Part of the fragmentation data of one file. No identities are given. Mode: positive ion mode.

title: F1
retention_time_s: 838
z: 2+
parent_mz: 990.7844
mzs: [136.982, 138.509, 147.064, 223.062, 244.448, 285.008, 299.062, 300.062, 355.069, 356.069, 357.066, 359.027, 429.090, 576.818, 684.097]
intensities: [16, 14, 17, 16, 23, 41, 45, 33, 100, 56, 35, 55, 45, 27, 32]

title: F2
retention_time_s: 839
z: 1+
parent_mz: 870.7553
mzs: [65.790, 91.292, 98.282, 104.772, 117.469, 162.087, 195.521, 564.161]
intensities: [53, 100, 58, 57, 60, 69, 64, 92]

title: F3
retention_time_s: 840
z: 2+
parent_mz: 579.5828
mzs: [80.736, 90.945, 133.933, 159.759, 196.940, 268.299, 312.286, 319.280, 322.296, 338.304, 340.319, 361.099, 440.842, 446.452, 570.572, 579.580, 1146.010]
intensities: [3, 4, 4, 5, 4, 14, 4, 4, 5, 12, 14, 4, 4, 6, 14, 100, 5]

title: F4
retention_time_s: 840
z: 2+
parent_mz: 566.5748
mzs: [88.655, 108.616, 108.753, 193.599, 220.261, 268.299, 299.745, 300.306, 312.288, 319.776, 340.321, 566.573, 719.302, 907.419, 949.568]
intensities: [5, 5, 5, 7, 6, 11, 6, 6, 11, 8, 9, 100, 8, 8, 7]

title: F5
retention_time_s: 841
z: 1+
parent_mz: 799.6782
mzs: [67.013, 311.743, 462.878, 468.309, 513.338, 592.750, 799.671]
intensities: [16, 22, 25, 21, 25, 24, 100]

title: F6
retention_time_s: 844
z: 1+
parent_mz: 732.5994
mzs: [55.018, 120.977, 174.989, 192.999, 305.857, 445.282, 507.258]
intensities: [69, 95, 54, 64, 44, 100, 50]

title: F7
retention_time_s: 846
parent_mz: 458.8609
mzs: [106.135, 142.948, 164.930, 166.886, 213.105, 244.896, 262.906, 284.053, 303.982, 370.978, 404.666, 448.367]
intensities: [4, 4, 33, 5, 5, 12, 100, 5, 4, 5, 5, 5]

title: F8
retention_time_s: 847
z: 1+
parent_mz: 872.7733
mzs: [73.053, 108.130, 170.908, 344.384, 382.864, 573.485, 575.495, 601.514, 839.622]
intensities: [18, 24, 22, 20, 100, 37, 41, 27, 23]

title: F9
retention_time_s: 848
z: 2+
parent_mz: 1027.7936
mzs: [150.565, 159.712, 165.509, 190.501, 225.046, 285.009, 299.062, 308.134, 355.067, 356.069, 357.066, 359.029, 371.101, 372.103, 429.089, 500.196]
intensities: [11, 14, 12, 13, 14, 30, 52, 20, 100, 64, 35, 55, 35, 28, 38, 17]

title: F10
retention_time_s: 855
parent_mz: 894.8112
mzs: [68.984, 325.938, 404.846, 405.393, 470.548, 502.820, 577.517]
intensities: [16, 22, 23, 19, 20, 24, 100]

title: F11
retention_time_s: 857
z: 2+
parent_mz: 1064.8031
mzs: [146.208, 193.601, 248.917, 285.008, 299.061, 300.062, 355.068, 356.070, 357.066, 359.028, 371.097, 373.098, 419.434, 430.082, 1008.340, 1300.175]
intensities: [13, 15, 15, 29, 58, 25, 100, 67, 29, 63, 20, 19, 17, 30, 21, 27]

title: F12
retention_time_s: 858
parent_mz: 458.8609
mzs: [164.929, 244.895, 262.906]
intensities: [29, 8, 100]

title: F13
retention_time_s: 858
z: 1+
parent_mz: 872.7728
mzs: [102.095, 166.945, 215.973, 382.866, 435.524, 472.188, 555.900, 611.589, 614.195, 761.522]
intensities: [15, 22, 19, 100, 20, 18, 21, 20, 21, 22]

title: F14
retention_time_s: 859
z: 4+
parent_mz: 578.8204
mzs: [195.544, 234.122, 284.887, 307.698, 320.897, 364.854, 382.864, 592.591, 805.139, 1552.948, 1779.715]
intensities: [6, 6, 25, 6, 6, 7, 100, 7, 7, 9, 9]

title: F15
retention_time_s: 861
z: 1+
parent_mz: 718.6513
mzs: [58.969, 164.057, 332.320, 583.072]
intensities: [62, 74, 81, 100]

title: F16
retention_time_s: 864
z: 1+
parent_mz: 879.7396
mzs: [66.099, 72.925, 405.339, 879.734]
intensities: [12, 11, 14, 100]

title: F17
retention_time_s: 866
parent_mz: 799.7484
mzs: [66.098, 151.845, 156.870, 192.001, 525.476, 526.481, 722.006]
intensities: [21, 27, 25, 25, 100, 45, 29]

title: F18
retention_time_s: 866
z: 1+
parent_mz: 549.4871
mzs: [69.956, 194.799, 197.891, 286.759, 353.733]
intensities: [77, 99, 100, 100, 98]

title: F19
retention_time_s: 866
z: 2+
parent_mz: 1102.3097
mzs: [190.140, 299.062, 355.069, 356.070, 359.025, 367.019, 416.220, 504.854, 1421.034, 1531.754, 1683.378, 1683.981]
intensities: [20, 46, 100, 34, 33, 26, 25, 27, 32, 34, 37, 34]

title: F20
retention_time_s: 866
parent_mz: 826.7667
mzs: [271.783, 366.325, 489.852, 552.497, 580.530, 629.109]
intensities: [72, 86, 81, 100, 94, 80]

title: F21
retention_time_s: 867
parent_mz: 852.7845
mzs: [101.943, 420.334, 551.492, 577.511, 579.521, 662.860]
intensities: [68, 97, 92, 100, 93, 83]

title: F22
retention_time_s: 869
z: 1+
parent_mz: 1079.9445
mzs: [81.946, 144.030, 184.073, 370.663, 411.712, 578.241, 845.863, 866.126, 868.012]
intensities: [7, 7, 100, 9, 9, 9, 10, 11, 9]

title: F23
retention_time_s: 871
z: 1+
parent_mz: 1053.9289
mzs: [73.697, 91.293, 105.986, 184.073, 399.653]
intensities: [7, 8, 7, 100, 9]

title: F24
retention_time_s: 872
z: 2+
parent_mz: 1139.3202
mzs: [188.024, 210.851, 262.425, 299.061, 354.120, 355.069, 356.069, 359.028, 429.088]
intensities: [19, 24, 23, 26, 25, 100, 39, 35, 42]

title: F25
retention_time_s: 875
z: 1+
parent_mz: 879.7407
mzs: [374.927, 378.822, 417.384, 507.046, 569.640, 627.862, 879.728]
intensities: [48, 49, 58, 52, 57, 64, 100]

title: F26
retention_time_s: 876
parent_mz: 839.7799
mzs: [142.136, 205.139, 262.715, 355.985, 415.178, 539.494, 565.509, 566.669, 580.437, 652.493]
intensities: [62, 62, 63, 63, 77, 78, 100, 71, 80, 83]

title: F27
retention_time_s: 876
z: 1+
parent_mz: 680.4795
mzs: [68.035, 382.086, 394.943, 443.131, 454.937, 551.327, 607.390, 663.448]
intensities: [16, 19, 21, 19, 18, 74, 100, 75]

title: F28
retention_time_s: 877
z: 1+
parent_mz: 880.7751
mzs: [67.920, 83.876, 162.926, 282.726, 374.755, 378.940, 623.498]
intensities: [15, 13, 16, 16, 16, 19, 100]

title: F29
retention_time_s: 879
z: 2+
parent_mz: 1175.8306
mzs: [240.471, 281.045, 299.061, 355.069, 356.072, 358.806, 359.025, 371.100, 387.260, 429.079, 711.709, 1094.169, 1228.418, 1318.471]
intensities: [27, 28, 63, 100, 56, 29, 39, 47, 30, 35, 36, 38, 40, 40]

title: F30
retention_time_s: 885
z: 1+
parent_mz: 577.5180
mzs: [74.002, 78.111, 296.232, 577.518]
intensities: [30, 27, 36, 100]

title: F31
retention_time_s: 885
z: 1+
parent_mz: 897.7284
mzs: [176.830, 269.876, 272.226, 470.469, 528.309, 535.103, 897.720]
intensities: [52, 71, 62, 63, 64, 83, 100]

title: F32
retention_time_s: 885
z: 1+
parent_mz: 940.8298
mzs: [91.294, 242.855, 465.185, 477.199]
intensities: [100, 68, 66, 59]

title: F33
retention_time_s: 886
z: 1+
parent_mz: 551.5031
mzs: [52.946, 53.920, 160.892, 497.242, 551.501]
intensities: [34, 32, 43, 48, 100]

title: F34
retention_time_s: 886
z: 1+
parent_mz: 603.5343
mzs: [205.117, 247.011, 275.815, 358.674, 508.759, 513.890, 603.533]
intensities: [32, 31, 33, 39, 39, 37, 100]

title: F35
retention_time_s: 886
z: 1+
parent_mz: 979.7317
mzs: [70.982, 102.110, 127.853, 144.039, 248.774, 350.216, 881.750]
intensities: [9, 12, 10, 10, 13, 13, 100]

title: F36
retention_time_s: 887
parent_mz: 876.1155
mzs: [95.085, 265.252, 577.517, 603.533]
intensities: [4, 7, 100, 44]

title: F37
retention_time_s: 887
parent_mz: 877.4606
mzs: [95.085, 265.251, 577.517, 578.521, 603.533, 604.536]
intensities: [5, 7, 50, 100, 20, 46]

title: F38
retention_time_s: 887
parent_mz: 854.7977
mzs: [92.907, 96.061, 271.980, 552.500, 553.504, 554.512, 555.516, 578.523, 579.525, 580.526, 581.531, 652.061]
intensities: [10, 12, 11, 22, 43, 60, 22, 23, 58, 100, 57, 14]

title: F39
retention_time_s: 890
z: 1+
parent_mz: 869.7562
mzs: [118.080, 251.982, 273.290, 306.740, 375.947, 647.792, 825.377, 869.752]
intensities: [7, 9, 11, 11, 10, 10, 13, 100]

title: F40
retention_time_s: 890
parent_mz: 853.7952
mzs: [60.045, 171.036, 224.814, 551.494, 552.503, 553.507, 554.510, 578.517, 579.525, 580.529, 739.638, 752.359]
intensities: [14, 15, 16, 20, 48, 49, 59, 51, 100, 81, 18, 21]

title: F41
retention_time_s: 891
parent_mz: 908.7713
mzs: [66.939, 84.867, 100.976, 316.708, 432.040, 651.538, 878.385, 908.776]
intensities: [7, 7, 7, 8, 10, 15, 9, 100]

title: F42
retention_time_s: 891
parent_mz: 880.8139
mzs: [63.924, 101.981, 134.145, 180.912, 198.236, 205.801, 456.200, 462.303, 579.524, 795.903]
intensities: [66, 80, 81, 86, 87, 89, 99, 97, 96, 100]

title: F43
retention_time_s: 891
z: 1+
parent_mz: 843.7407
mzs: [213.022, 284.243, 362.011, 446.462, 843.733]
intensities: [18, 19, 18, 21, 100]

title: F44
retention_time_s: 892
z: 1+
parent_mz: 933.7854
mzs: [104.073, 153.838, 186.198, 246.263, 401.109, 414.184, 904.617, 933.794]
intensities: [22, 20, 22, 22, 26, 28, 33, 100]

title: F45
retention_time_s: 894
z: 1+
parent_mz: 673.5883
mzs: [69.100, 97.029, 124.971, 261.201, 511.204, 673.582]
intensities: [40, 41, 43, 46, 51, 100]

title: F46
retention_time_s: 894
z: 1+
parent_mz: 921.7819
mzs: [78.970, 106.869, 119.892, 166.027, 229.916, 921.779]
intensities: [22, 21, 22, 27, 26, 100]

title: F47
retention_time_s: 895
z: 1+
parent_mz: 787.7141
mzs: [56.054, 123.016, 138.047, 684.113, 787.705]
intensities: [29, 29, 29, 42, 100]

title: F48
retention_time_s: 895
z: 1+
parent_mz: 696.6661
mzs: [56.060, 59.986, 59.989, 74.885, 107.104, 476.270, 485.735, 501.675]
intensities: [65, 64, 66, 68, 76, 100, 83, 88]

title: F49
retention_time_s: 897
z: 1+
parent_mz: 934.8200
mzs: [172.211, 636.261, 649.516, 691.214, 780.975, 927.518]
intensities: [16, 22, 100, 16, 17, 19]

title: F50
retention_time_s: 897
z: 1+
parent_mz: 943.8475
mzs: [80.110, 132.116, 171.049, 242.990, 263.914, 455.996, 602.758, 644.559]
intensities: [64, 70, 84, 84, 80, 76, 85, 100]

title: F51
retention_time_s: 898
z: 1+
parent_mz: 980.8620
mzs: [69.193, 77.389, 77.558, 87.538, 91.295, 281.494, 355.690]
intensities: [41, 44, 48, 65, 100, 61, 63]

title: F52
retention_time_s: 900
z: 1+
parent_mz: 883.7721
mzs: [66.054, 74.018, 82.939, 86.098, 95.861, 101.934, 319.699, 398.162, 602.013, 713.246, 883.763]
intensities: [16, 18, 16, 16, 18, 19, 24, 22, 26, 24, 100]

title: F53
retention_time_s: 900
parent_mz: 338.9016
mzs: [142.948]
intensities: [100]

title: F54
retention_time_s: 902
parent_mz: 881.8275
mzs: [91.944, 279.247, 306.714, 326.161, 536.990, 579.521, 580.529, 581.539, 582.540, 606.548, 607.550, 608.556, 777.001]
intensities: [21, 27, 25, 30, 29, 100, 49, 30, 67, 52, 93, 93, 28]

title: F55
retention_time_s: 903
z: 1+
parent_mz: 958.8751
mzs: [152.101, 201.837, 479.571, 500.361, 584.195, 821.820]
intensities: [72, 81, 88, 85, 82, 100]

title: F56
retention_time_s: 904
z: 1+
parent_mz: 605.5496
mzs: [61.069, 63.054, 71.006, 124.866, 142.021, 605.546]
intensities: [42, 40, 39, 50, 47, 100]

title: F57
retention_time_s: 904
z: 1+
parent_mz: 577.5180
mzs: [67.931, 85.093, 129.985, 137.052, 155.931, 204.214, 307.106, 341.182, 540.947, 577.516]
intensities: [55, 71, 67, 79, 65, 62, 67, 79, 66, 100]

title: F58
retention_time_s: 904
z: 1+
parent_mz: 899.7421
mzs: [69.292, 91.295, 104.456, 109.257, 136.327, 210.985, 873.298]
intensities: [59, 83, 70, 76, 68, 84, 100]

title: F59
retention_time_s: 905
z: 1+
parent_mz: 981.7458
mzs: [101.118, 256.939, 314.073, 505.410, 590.702, 591.425, 664.569, 709.677, 880.834, 883.778]
intensities: [18, 22, 19, 20, 20, 20, 24, 18, 22, 100]

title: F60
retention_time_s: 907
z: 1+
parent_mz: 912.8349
mzs: [71.085, 85.101, 358.994, 426.252, 496.733, 565.550, 652.408, 684.786]
intensities: [62, 40, 28, 28, 29, 100, 28, 32]

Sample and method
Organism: Homo sapiens
Instrument: Thermo Q Exactive Orbitrap
Study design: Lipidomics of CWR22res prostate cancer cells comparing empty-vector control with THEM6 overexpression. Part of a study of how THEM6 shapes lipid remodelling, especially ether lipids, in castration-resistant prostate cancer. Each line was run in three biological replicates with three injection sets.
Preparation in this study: Monophasic extraction of cell plates with butanol-methanol 1:1; reversed-phase Acquity CSH C18 (100 x 2.1 mm, 1.7 um) on Q Exactive Orbitrap, positive mode.
Sample: genotype: THEM6 overexpression; extract: butanol-methanol 1:1; material: prostate cancer cells; strain: CWR22res
Dataset: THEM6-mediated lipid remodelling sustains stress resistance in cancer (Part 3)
